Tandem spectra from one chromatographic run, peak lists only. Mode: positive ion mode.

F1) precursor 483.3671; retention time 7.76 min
97.097|6 / 109.100|5 / 125.095|6 /
165.087|4 / 179.107|12 / 179.146|5 /
183.139|7 / 189.159|8 / 207.101|9 /
209.119|6 / 217.134|5 / 239.238|9 /
259.174|5 / 295.251|5 / 397.300|5 /
425.337|9 / 481.360|84 / 483.370|100

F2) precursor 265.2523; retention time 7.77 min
95.082|5 / 96.090|10 / 107.088|10 /
149.132|6 / 151.144|6 / 166.088|8 /
183.095|6 / 247.245|21 / 248.245|15 /
265.249|100

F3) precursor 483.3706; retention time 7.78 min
81.069|3 / 96.089|3 / 123.116|3 /
125.094|3 / 135.117|3 / 171.100|3 /
189.112|7 / 207.097|6 / 225.116|5 /
227.130|7 / 228.136|3 / 239.239|3 /
325.277|3 / 397.307|4 / 467.369|4 /
481.276|3 / 481.364|31 / 483.375|100

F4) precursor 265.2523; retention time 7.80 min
99.039|5 / 121.097|15 / 138.880|5 /
154.164|4 / 161.090|8 / 161.131|6 /
163.144|10 / 167.150|6 / 177.159|3 /
179.109|6 / 180.057|3 / 247.238|18 /
248.251|10 / 265.249|100

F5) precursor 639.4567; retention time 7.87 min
137.096|29 / 142.124|19 / 177.125|20 /
199.150|25 / 227.137|18 / 235.136|19 /
246.167|18 / 259.168|20 / 299.194|37 /
311.272|18 / 315.151|21 / 339.209|22 /
435.327|20 / 435.366|31 / 453.367|19 /
483.368|80 / 636.496|22 / 637.435|100

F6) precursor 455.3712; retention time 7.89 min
81.072|5 / 95.084|9 / 107.086|6 /
189.091|4 / 197.126|4 / 199.232|4 /
211.144|5 / 213.184|4 / 225.161|5 /
237.274|4 / 239.236|5 / 253.188|5 /
294.161|4 / 413.389|4 / 437.333|6 /
439.340|4 / 453.322|6 / 455.365|100

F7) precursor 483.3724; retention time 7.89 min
95.083|5 / 111.078|5 / 113.057|6 /
125.102|6 / 146.101|6 / 161.138|6 /
179.063|5 / 187.141|5 / 199.132|5 /
207.111|6 / 209.121|7 / 259.162|6 /
356.295|5 / 424.327|5 / 428.372|5 /
467.349|5 / 481.361|68 / 483.378|100

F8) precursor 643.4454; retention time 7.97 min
107.087|21 / 199.094|34 / 213.110|40 /
227.129|100 / 317.169|28 / 319.190|21 /
369.193|84 / 370.191|27 / 387.198|85 /
453.366|28 / 455.327|39 / 481.359|37 /
483.367|60 / 625.429|53 / 626.439|29 /
640.458|24 / 641.439|35 / 643.455|47

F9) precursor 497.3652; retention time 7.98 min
95.088|18 / 99.042|13 / 109.097|19 /
135.077|10 / 137.130|10 / 175.149|10 /
176.150|10 / 177.095|11 / 187.152|15 /
189.116|18 / 205.077|11 / 239.239|11 /
481.345|12 / 481.387|33 / 494.558|22 /
495.356|35 / 495.572|13 / 497.365|100

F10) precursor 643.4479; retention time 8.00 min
189.106|32 / 203.139|23 / 213.109|30 /
227.123|49 / 311.226|25 / 317.176|24 /
369.188|65 / 387.198|61 / 437.339|26 /
437.373|27 / 455.334|24 / 469.351|33 /
483.361|38 / 625.432|33 / 625.486|24 /
641.440|26 / 641.498|24 / 643.456|100

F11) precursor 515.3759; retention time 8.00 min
95.085|70 / 121.100|39 / 170.093|28 /
179.069|41 / 179.178|28 / 191.173|36 /
203.124|34 / 211.091|41 / 259.161|51 /
281.111|30 / 322.245|30 / 328.245|30 /
383.208|39 / 393.215|34 / 429.291|50 /
453.369|30 / 497.379|95 / 513.351|100

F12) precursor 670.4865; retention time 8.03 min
109.098|23 / 125.097|24 / 163.109|20 /
170.116|81 / 189.110|31 / 213.109|30 /
227.130|58 / 339.196|23 / 401.218|21 /
414.250|100 / 415.241|38 / 425.336|21 /
481.346|22 / 482.383|42 / 483.365|22 /
653.484|26 / 667.434|23 / 670.487|52

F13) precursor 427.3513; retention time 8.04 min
115.075|35 / 125.062|24 / 127.113|31 /
141.124|26 / 143.071|25 / 147.125|26 /
167.109|33 / 189.164|28 / 205.190|34 /
221.153|26 / 267.267|50 / 268.276|24 /
281.191|26 / 381.374|28 / 409.329|24 /
411.352|24 / 425.375|29 / 427.350|100

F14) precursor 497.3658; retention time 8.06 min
99.084|11 / 125.102|8 / 135.082|9 /
168.121|8 / 193.119|10 / 201.114|11 /
213.115|10 / 239.238|10 / 241.145|10 /
381.270|29 / 382.274|8 / 439.319|15 /
477.380|8 / 494.346|8 / 494.568|10 /
495.359|15 / 495.567|10 / 497.361|100

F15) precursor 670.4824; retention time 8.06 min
95.048|39 / 95.082|50 / 107.089|44 /
149.133|53 / 170.114|57 / 173.130|46 /
187.144|41 / 195.134|38 / 213.117|66 /
227.127|100 / 244.158|39 / 313.272|42 /
359.214|38 / 456.367|53 / 482.391|56 /
513.376|46 / 667.495|55 / 670.484|51

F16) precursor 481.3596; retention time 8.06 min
81.072|20 / 91.054|20 / 93.071|27 /
95.088|22 / 119.089|25 / 137.131|21 /
175.118|43 / 207.097|22 / 227.128|37 /
241.102|20 / 259.212|25 / 349.205|24 /
447.382|20 / 461.385|23 / 465.360|47 /
479.338|52 / 479.406|24 / 481.366|100

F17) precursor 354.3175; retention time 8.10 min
95.017|11 / 131.090|12 / 135.114|12 /
167.181|16 / 169.100|12 / 195.137|11 /
212.135|11 / 217.164|10 / 230.138|10 /
259.242|8 / 293.274|9 / 313.296|9 /
331.299|47 / 336.297|7 / 349.315|8 /
350.315|14 / 351.180|13 / 354.319|100

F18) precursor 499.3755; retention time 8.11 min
96.093|12 / 109.068|13 / 111.082|20 /
163.111|12 / 167.109|21 / 195.102|17 /
209.106|13 / 227.128|19 / 239.019|20 /
459.320|34 / 460.327|20 / 466.362|27 /
467.373|15 / 483.374|13 / 484.349|16 /
484.416|17 / 497.380|55 / 499.373|100

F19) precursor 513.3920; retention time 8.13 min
97.068|35 / 135.118|34 / 163.110|44 /
189.163|59 / 201.168|41 / 203.178|72 /
209.083|38 / 211.134|55 / 231.130|42 /
263.201|66 / 273.162|39 / 280.282|37 /
301.214|53 / 493.390|35 / 495.415|38 /
497.396|71 / 511.398|59 / 513.385|100

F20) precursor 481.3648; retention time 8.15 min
99.042|17 / 121.104|27 / 133.101|17 /
147.115|28 / 167.108|32 / 177.164|24 /
178.139|17 / 203.184|19 / 209.120|36 /
227.132|22 / 228.130|17 / 339.328|26 /
461.392|19 / 465.356|37 / 466.357|22 /
479.345|21 / 479.393|18 / 481.368|100

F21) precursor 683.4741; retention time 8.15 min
95.048|28 / 207.136|22 / 213.111|38 /
215.128|24 / 227.126|100 / 231.148|23 /
383.214|30 / 389.226|24 / 401.221|40 /
415.240|25 / 416.239|27 / 495.369|50 /
496.372|24 / 665.466|55 / 666.477|36 /
680.509|38 / 681.469|39 / 683.481|37

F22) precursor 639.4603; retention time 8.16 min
161.130|34 / 175.108|34 / 179.100|48 /
189.104|44 / 191.140|33 / 193.106|38 /
209.163|35 / 227.132|55 / 245.136|41 /
313.265|37 / 317.171|35 / 385.225|43 /
435.362|34 / 452.355|35 / 453.363|48 /
619.453|35 / 636.429|54 / 637.446|100

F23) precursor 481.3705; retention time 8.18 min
120.086|19 / 144.067|18 / 153.126|18 /
159.119|19 / 163.094|24 / 173.096|21 /
173.112|21 / 181.089|21 / 189.129|23 /
205.169|21 / 229.164|25 / 277.210|18 /
291.263|20 / 324.275|26 / 461.366|23 /
463.375|23 / 465.358|100 / 479.363|27

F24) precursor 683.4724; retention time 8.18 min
95.087|23 / 163.109|24 / 201.163|22 /
227.123|48 / 228.130|23 / 239.112|25 /
245.143|26 / 247.174|20 / 262.202|21 /
267.173|32 / 313.271|53 / 388.251|21 /
414.218|27 / 415.228|35 / 483.365|24 /
665.456|37 / 680.475|32 / 681.477|100

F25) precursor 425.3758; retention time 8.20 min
109.063|21 / 109.102|30 / 137.131|29 /
191.175|42 / 201.166|21 / 203.175|25 /
205.191|46 / 209.123|30 / 215.177|21 /
229.196|35 / 231.208|23 / 245.227|36 /
261.221|28 / 271.238|20 / 283.245|23 /
286.219|22 / 407.362|20 / 425.370|100

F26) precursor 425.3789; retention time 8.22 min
95.087|57 / 97.063|49 / 107.087|91 /
125.059|71 / 143.066|96 / 189.171|55 /
191.178|79 / 215.179|67 / 217.193|73 /
229.191|51 / 235.204|79 / 241.194|91 /
245.225|87 / 259.249|63 / 267.274|60 /
339.308|62 / 407.365|100 / 423.352|53

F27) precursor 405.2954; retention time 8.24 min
150.054|11 / 201.163|7 / 223.130|8 /
239.116|5 / 346.190|4 / 403.278|7 /
405.296|100

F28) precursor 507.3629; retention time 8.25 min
79.020|10 / 101.057|10 / 133.085|8 /
151.070|10 / 161.127|8 / 177.089|8 /
203.111|9 / 217.115|9 / 219.175|10 /
232.143|10 / 238.148|10 / 241.195|8 /
449.325|8 / 460.331|9 / 505.339|26 /
505.374|8 / 505.478|9 / 507.365|100

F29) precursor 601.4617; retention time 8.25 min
125.083|60 / 161.095|61 / 175.130|47 /
301.165|54 / 313.266|81 / 314.279|62 /
329.247|45 / 331.279|50 / 345.232|72 /
347.144|69 / 411.357|49 / 427.361|66 /
441.367|57 / 442.378|52 / 455.370|99 /
583.448|91 / 584.450|54 / 599.433|100

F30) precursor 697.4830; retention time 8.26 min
171.103|14 / 189.106|20 / 219.138|12 /
227.125|100 / 245.135|14 / 313.273|19 /
361.232|17 / 397.229|19 / 415.229|50 /
441.250|12 / 443.245|11 / 491.377|20 /
509.383|32 / 661.472|17 / 679.476|33 /
680.477|15 / 695.481|14 / 697.473|14

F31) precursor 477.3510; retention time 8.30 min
93.068|9 / 95.055|12 / 125.058|9 /
171.103|13 / 177.094|28 / 194.125|10 /
197.157|10 / 221.118|9 / 251.237|16 /
265.147|8 / 294.287|8 / 311.300|9 /
369.248|10 / 425.340|9 / 429.393|9 /
442.382|9 / 475.335|37 / 477.357|100

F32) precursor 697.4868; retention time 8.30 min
93.068|43 / 191.103|45 / 207.138|50 /
227.120|55 / 239.165|36 / 267.157|36 /
306.208|44 / 311.296|44 / 401.227|64 /
441.246|49 / 481.366|40 / 509.379|40 /
538.382|36 / 680.493|45 / 694.479|46 /
695.469|74 / 695.521|44 / 697.479|100

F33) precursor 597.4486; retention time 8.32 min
95.083|36 / 137.128|100 / 138.138|44 /
173.138|30 / 213.165|35 / 217.167|28 /
253.198|38 / 301.170|45 / 307.226|28 /
410.362|37 / 435.325|41 / 467.358|29 /
578.432|42 / 579.450|77 / 580.444|30 /
594.430|29 / 595.424|31 / 597.453|72

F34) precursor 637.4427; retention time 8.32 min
95.045|12 / 109.099|8 / 167.107|12 /
179.072|6 / 194.121|6 / 205.122|7 /
207.134|5 / 217.153|8 / 229.145|5 /
241.147|6 / 280.185|5 / 325.216|6 /
334.173|6 / 397.380|7 / 620.412|6 /
634.443|6 / 635.451|31 / 637.446|100

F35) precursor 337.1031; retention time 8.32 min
251.141|61 / 254.875|38 / 277.158|51 /
279.122|37 / 291.205|26 / 335.189|100 /
335.233|29

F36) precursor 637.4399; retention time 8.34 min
95.083|7 / 113.062|13 / 167.106|13 /
173.098|8 / 203.136|8 / 209.107|8 /
229.140|7 / 231.150|7 / 291.154|7 /
295.194|9 / 349.238|9 / 421.348|9 /
554.344|8 / 620.466|8 / 634.462|9 /
635.424|21 / 635.459|19 / 637.445|100

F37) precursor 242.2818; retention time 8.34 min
109.101|13 / 165.852|5 / 177.065|12 /
185.127|16 / 208.148|11 / 242.278|100

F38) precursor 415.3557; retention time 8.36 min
99.078|7 / 119.089|8 / 147.106|10 /
163.103|7 / 171.109|7 / 173.146|7 /
177.112|5 / 187.114|6 / 191.156|6 /
201.163|5 / 217.158|5 / 260.250|6 /
273.216|5 / 280.211|9 / 395.336|5 /
397.342|18 / 413.332|10 / 415.352|100

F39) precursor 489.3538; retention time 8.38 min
105.069|2 / 189.095|7 / 191.175|2 /
195.139|2 / 197.155|2 / 203.183|3 /
211.103|2 / 212.137|2 / 232.146|2 /
233.113|68 / 234.116|6 / 235.124|10 /
251.130|2 / 289.183|2 / 299.193|2 /
382.346|2 / 487.334|13 / 489.351|100

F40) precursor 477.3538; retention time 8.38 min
109.097|2 / 113.064|2 / 181.090|2 /
189.096|2 / 191.115|2 / 191.178|2 /
193.083|2 / 195.105|2 / 208.168|2 /
219.112|2 / 245.154|2 / 249.127|3 /
339.216|2 / 443.395|2 / 457.354|2 /
461.404|2 / 475.372|3 / 477.353|100

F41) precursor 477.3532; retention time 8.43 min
125.061|6 / 151.116|6 / 153.000|6 /
174.037|6 / 197.117|6 / 219.209|8 /
249.078|8 / 251.069|9 / 267.209|7 /
303.224|7 / 363.196|16 / 367.257|7 /
373.227|7 / 379.352|7 / 416.361|7 /
457.295|7 / 475.409|6 / 477.358|100

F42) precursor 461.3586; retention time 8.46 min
107.082|5 / 135.079|5 / 137.129|4 /
165.128|5 / 171.097|4 / 177.160|5 /
179.138|4 / 194.089|6 / 205.124|40 /
209.112|4 / 247.201|4 / 302.214|5 /
333.285|5 / 431.355|4 / 441.343|5 /
445.284|4 / 459.347|6 / 461.359|100

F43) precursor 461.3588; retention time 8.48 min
95.084|4 / 109.103|4 / 121.060|5 /
147.114|4 / 149.130|4 / 159.081|4 /
167.063|4 / 205.121|20 / 206.094|3 /
206.133|6 / 207.134|5 / 253.198|4 /
281.032|4 / 305.209|3 / 443.343|5 /
443.386|10 / 459.334|8 / 461.358|100

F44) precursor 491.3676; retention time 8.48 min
105.070|8 / 109.103|8 / 145.102|9 /
159.115|9 / 161.132|8 / 175.113|14 /
189.090|11 / 209.119|10 / 235.127|100 /
236.128|15 / 236.167|10 / 237.144|10 /
253.097|8 / 365.207|7 / 457.352|9 /
475.367|13 / 489.350|32 / 491.367|79

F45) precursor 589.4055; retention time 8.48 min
113.061|3 / 122.105|3 / 125.082|3 /
148.083|3 / 157.115|3 / 189.093|3 /
211.097|3 / 227.173|3 / 241.212|2 /
243.119|2 / 261.146|3 / 275.131|3 /
293.211|3 / 307.185|3 / 333.164|7 /
571.385|3 / 587.394|10 / 589.406|100

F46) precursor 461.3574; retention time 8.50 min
95.084|6 / 109.062|5 / 110.103|6 /
123.114|5 / 139.144|5 / 169.119|5 /
205.123|11 / 206.122|7 / 207.095|9 /
275.279|5 / 286.166|4 / 357.312|5 /
361.313|7 / 443.382|16 / 444.391|9 /
458.332|4 / 459.340|5 / 461.357|100

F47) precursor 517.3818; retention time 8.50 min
95.082|10 / 127.040|8 / 131.086|10 /
168.083|9 / 177.123|11 / 193.129|8 /
217.126|10 / 233.117|28 / 235.132|26 /
261.145|41 / 261.189|11 / 263.247|11 /
320.324|9 / 339.206|8 / 419.315|9 /
465.286|11 / 515.376|31 / 517.385|100

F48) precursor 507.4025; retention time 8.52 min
151.113|7 / 161.094|11 / 163.109|7 /
169.085|12 / 181.127|14 / 205.086|10 /
207.103|6 / 209.120|11 / 223.130|42 /
224.130|12 / 225.116|8 / 250.118|7 /
251.164|12 / 267.266|20 / 449.365|9 /
505.338|25 / 505.383|21 / 507.401|100

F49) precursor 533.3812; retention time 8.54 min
113.057|3 / 127.079|3 / 143.108|3 /
181.051|3 / 183.104|3 / 187.146|3 /
193.124|4 / 251.123|3 / 259.173|4 /
261.181|4 / 262.244|7 / 279.153|4 /
315.208|3 / 494.366|3 / 517.382|3 /
531.354|8 / 531.406|6 / 533.378|100

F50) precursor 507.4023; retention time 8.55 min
95.047|33 / 95.086|21 / 119.077|18 /
167.109|14 / 175.113|20 / 193.087|18 /
223.130|82 / 225.113|17 / 249.179|16 /
251.166|18 / 255.253|22 / 456.342|14 /
479.357|15 / 487.317|20 / 504.329|23 /
505.351|34 / 505.397|16 / 507.402|100

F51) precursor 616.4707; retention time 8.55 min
97.096|15 / 167.110|20 / 173.100|15 /
177.110|100 / 231.133|15 / 313.296|15 /
323.265|16 / 333.170|31 / 359.174|16 /
361.199|24 / 409.345|26 / 411.361|78 /
412.362|46 / 424.359|15 / 427.358|35 /
597.451|45 / 598.454|26 / 614.423|23

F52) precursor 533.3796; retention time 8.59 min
187.118|2 / 209.155|2 / 213.165|2 /
231.138|2 / 234.205|2 / 235.128|2 /
251.123|2 / 270.143|1 / 275.129|1 /
275.165|1 / 319.230|1 / 355.083|2 /
463.390|1 / 471.363|3 / 495.399|2 /
515.404|1 / 531.373|6 / 533.381|100

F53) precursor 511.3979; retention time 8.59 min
99.078|14 / 163.113|11 / 164.126|11 /
167.105|10 / 197.154|16 / 207.101|24 /
208.105|11 / 209.117|51 / 210.119|15 /
211.095|12 / 227.125|21 / 229.151|10 /
477.380|13 / 483.410|11 / 491.415|12 /
493.390|100 / 495.415|15 / 511.400|30

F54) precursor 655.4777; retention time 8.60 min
125.100|31 / 189.164|51 / 203.146|33 /
227.131|92 / 251.199|27 / 293.167|42 /
317.243|29 / 381.219|45 / 399.230|100 /
400.237|40 / 401.231|32 / 467.370|33 /
468.390|30 / 483.372|28 / 637.464|38 /
638.462|31 / 653.437|39 / 653.507|29

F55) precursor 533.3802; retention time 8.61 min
98.105|3 / 105.066|2 / 107.084|2 /
109.065|4 / 119.087|2 / 141.090|2 /
172.093|3 / 173.137|2 / 177.115|2 /
191.033|2 / 199.154|2 / 223.121|2 /
225.106|3 / 235.131|2 / 250.187|2 /
531.363|5 / 531.416|4 / 533.381|100

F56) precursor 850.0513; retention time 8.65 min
163.111|8 / 179.101|7 / 182.128|8 /
183.125|7 / 207.106|10 / 247.172|9 /
348.978|7 / 351.218|8 / 411.945|14 /
563.976|15 / 591.447|10 / 675.984|13 /
808.005|100 / 808.993|18 / 830.620|8 /
847.576|16 / 847.626|13 / 850.053|42

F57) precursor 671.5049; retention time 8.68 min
135.114|40 / 171.104|71 / 190.115|38 /
227.131|57 / 245.135|40 / 307.204|32 /
341.304|49 / 369.231|78 / 387.235|100 /
411.380|35 / 412.366|33 / 417.218|30 /
417.253|38 / 511.397|72 / 512.404|63 /
653.508|79 / 654.497|36 / 669.465|67

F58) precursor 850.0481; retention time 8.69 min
207.097|13 / 211.125|10 / 265.109|8 /
271.931|9 / 273.218|8 / 299.927|11 /
431.939|10 / 437.265|8 / 454.931|11 /
543.957|11 / 563.966|9 / 655.970|9 /
808.004|100 / 809.000|20 / 846.597|13 /
847.531|8 / 847.590|48 / 850.041|59

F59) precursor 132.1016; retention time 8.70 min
86.099|32 / 89.745|4 / 121.969|11 /
132.103|100

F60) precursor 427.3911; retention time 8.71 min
109.099|33 / 123.115|26 / 135.116|22 /
159.113|17 / 163.151|18 / 175.144|20 /
177.158|21 / 191.177|31 / 203.181|25 /
217.191|29 / 229.198|23 / 231.211|17 /
233.190|17 / 257.238|18 / 407.372|52 /
408.369|17 / 409.340|24 / 425.377|100

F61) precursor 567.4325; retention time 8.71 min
95.085|19 / 125.061|15 / 125.092|12 /
151.109|13 / 159.116|19 / 195.101|31 /
251.195|11 / 257.230|11 / 259.168|21 /
275.167|16 / 281.170|13 / 293.179|15 /
295.188|100 / 395.367|14 / 411.355|24 /
564.426|14 / 565.425|23 / 567.429|17

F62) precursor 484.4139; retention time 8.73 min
107.084|13 / 109.067|10 / 111.083|19 /
112.084|10 / 123.117|13 / 126.092|9 /
147.111|11 / 149.135|11 / 155.067|9 /
159.113|9 / 163.150|10 / 169.080|9 /
173.138|9 / 201.119|9 / 205.194|13 /
233.168|8 / 237.182|9 / 484.415|100

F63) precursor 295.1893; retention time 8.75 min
107.089|19 / 109.094|19 / 125.093|24 /
149.092|17 / 151.113|16 / 153.094|17 /
159.111|18 / 167.106|24 / 183.100|22 /
185.082|19 / 195.105|65 / 196.114|23 /
209.121|19 / 235.184|16 / 249.146|16 /
276.164|16 / 278.191|18 / 295.186|100

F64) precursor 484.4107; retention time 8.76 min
93.072|19 / 95.051|23 / 95.085|44 /
96.087|18 / 107.085|16 / 121.105|34 /
135.061|18 / 135.080|24 / 135.116|17 /
161.094|16 / 170.115|13 / 189.118|19 /
193.163|15 / 198.150|13 / 356.218|16 /
446.295|15 / 482.442|14 / 484.412|100

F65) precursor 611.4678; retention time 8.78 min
95.084|15 / 114.096|12 / 118.088|10 /
161.132|21 / 183.101|28 / 195.098|15 /
213.110|11 / 241.204|10 / 261.178|10 /
295.190|59 / 296.191|19 / 332.231|10 /
411.360|24 / 423.360|100 / 424.366|54 /
608.457|11 / 609.457|16 / 609.523|13

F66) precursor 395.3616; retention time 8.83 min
85.101|10 / 97.101|10 / 107.088|9 /
119.085|18 / 121.103|11 / 127.036|9 /
139.113|14 / 145.100|9 / 157.102|12 /
157.121|10 / 163.153|8 / 167.106|8 /
191.187|11 / 197.119|10 / 199.152|11 /
227.169|9 / 393.332|15 / 395.365|100

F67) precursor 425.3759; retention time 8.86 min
105.070|63 / 133.106|52 / 135.114|58 /
139.146|52 / 149.125|83 / 151.109|54 /
173.151|57 / 177.093|71 / 187.142|69 /
205.098|68 / 209.156|75 / 215.186|64 /
217.193|100 / 218.198|73 / 233.150|98 /
255.214|55 / 273.257|52 / 340.263|57

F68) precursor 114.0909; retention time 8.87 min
113.052|19 / 114.093|100

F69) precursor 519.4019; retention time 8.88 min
108.094|16 / 155.142|12 / 161.097|14 /
181.118|20 / 183.116|17 / 191.115|15 /
207.104|21 / 217.160|15 / 233.119|15 /
235.129|100 / 279.191|12 / 291.243|14 /
311.277|12 / 366.337|13 / 437.373|12 /
516.366|18 / 517.382|76 / 519.395|81

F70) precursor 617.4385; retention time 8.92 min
111.082|6 / 151.075|5 / 195.131|6 /
201.126|5 / 228.168|6 / 249.167|7 /
257.136|6 / 269.244|6 / 307.189|7 /
333.210|5 / 343.230|6 / 345.240|6 /
363.209|7 / 409.354|11 / 411.360|10 /
429.364|7 / 615.427|21 / 617.438|100

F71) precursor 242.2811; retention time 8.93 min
91.053|15 / 113.135|6 / 124.096|3 /
125.083|4 / 205.164|16 / 223.131|9 /
242.285|100

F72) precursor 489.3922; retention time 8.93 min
93.067|11 / 96.040|8 / 133.101|9 /
145.099|6 / 161.137|6 / 163.115|6 /
163.152|10 / 179.147|8 / 183.067|7 /
183.109|8 / 191.179|5 / 203.147|7 /
205.120|11 / 221.156|6 / 222.123|6 /
487.359|10 / 487.390|8 / 489.390|100

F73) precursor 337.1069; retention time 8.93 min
91.053|100 / 165.127|51 / 173.131|69 /
195.175|91 / 198.185|97 / 209.165|58 /
251.242|70 / 267.171|38 / 275.203|60 /
281.189|43 / 283.182|57 / 293.049|66 /
317.208|44 / 318.218|53 / 321.201|40 /
322.320|51 / 335.219|43

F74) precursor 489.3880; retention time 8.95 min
151.107|9 / 157.113|10 / 183.099|14 /
189.121|13 / 190.123|13 / 205.119|60 /
206.129|9 / 209.152|11 / 215.140|9 /
235.177|11 / 284.269|11 / 315.184|11 /
330.272|10 / 365.271|11 / 373.250|10 /
401.196|17 / 468.320|10 / 489.394|100

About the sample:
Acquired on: maXis
Run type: blank
Title: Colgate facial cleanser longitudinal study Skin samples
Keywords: Facial cleanser, skin, temporal
